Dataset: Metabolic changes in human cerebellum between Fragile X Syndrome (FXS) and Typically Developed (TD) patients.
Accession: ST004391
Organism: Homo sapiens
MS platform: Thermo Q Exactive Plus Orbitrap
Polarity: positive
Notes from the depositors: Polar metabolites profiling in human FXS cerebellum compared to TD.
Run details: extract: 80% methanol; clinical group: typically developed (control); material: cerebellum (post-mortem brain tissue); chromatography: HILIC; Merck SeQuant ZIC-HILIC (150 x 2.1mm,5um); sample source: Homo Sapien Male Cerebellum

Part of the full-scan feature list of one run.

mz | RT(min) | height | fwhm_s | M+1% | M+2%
187.144 | 3.71 | 3.0e4 | 15 | - | -
137.107 | 3.71 | 2.9e4 | 12 | - | -
297.058 | 3.71 | 2.8e4 | 16 | - | -
200.128 | 3.71 | 2.3e4 | 10 | - | -
142.142 | 3.71 | 2.1e4 | 10 | - | -
340.267 | 3.74 | 3.8e4 | 120 | - | -
171.100 | 3.74 | 2.7e4 | 41 | - | -
201.160 | 3.74 | 2.5e4 | 10 | - | -
235.154 | 3.74 | 2.4e4 | 7 | - | -
150.007 | 3.74 | 2.3e4 | 9 | - | -
155.107 | 3.74 | 2.2e4 | 13 | - | -
232.137 | 3.74 | 2.1e4 | 16 | - | -
255.131 | 3.76 | 7.7e4 | 41 | - | -
112.051 | 3.76 | 4.8e4 | 20 | - | -
241.180 | 3.76 | 3.7e4 | 82 | - | -
881.834 | 3.76 | 3.1e4 | 38 | - | -
810.752 | 3.76 | 2.6e4 | 19 | - | -
640.586 | 3.76 | 2.5e4 | 19 | - | -
122.097 | 3.76 | 2.2e4 | 19 | - | -
154.061 | 3.79 | 1.6e5 | 18 | - | -
271.105 | 3.79 | 2.9e4 | 28 | - | -
156.158 | 3.79 | 2.8e4 | 19 | - | -
160.901 | 3.79 | 2.4e4 | 16 | - | -
669.621 | 3.79 | 2.2e4 | 7 | - | -
796.736 | 3.79 | 2.2e4 | 7 | - | -
294.145 | 3.81 | 2.0e5 | 44 | - | -
205.086 | 3.81 | 4.0e4 | 95 | - | -
89.060 | 3.81 | 2.8e4 | 40 | - | -
96.064 | 3.81 | 2.5e4 | 13 | - | -
316.175 | 3.81 | 2.2e4 | 20 | - | -
156.042 | 3.83 | 5.0e4 | 77 | - | -
124.087 | 3.83 | 4.8e4 | 16 | - | -
165.102 | 3.83 | 2.4e4 | 6 | - | -
731.605 | 3.83 | 2.3e4 | 23 | - | -
168.102 | 3.83 | 2.3e4 | 15 | - | -
137.046 | 3.86 | 1.1e5 | 20 | - | -
124.039 | 3.86 | 4.4e4 | 22 | - | -
88.073 | 3.86 | 4.2e4 | 79 | - | -
140.107 | 3.86 | 2.7e4 | 31 | - | -
206.083 | 3.86 | 2.4e4 | 20 | - | -
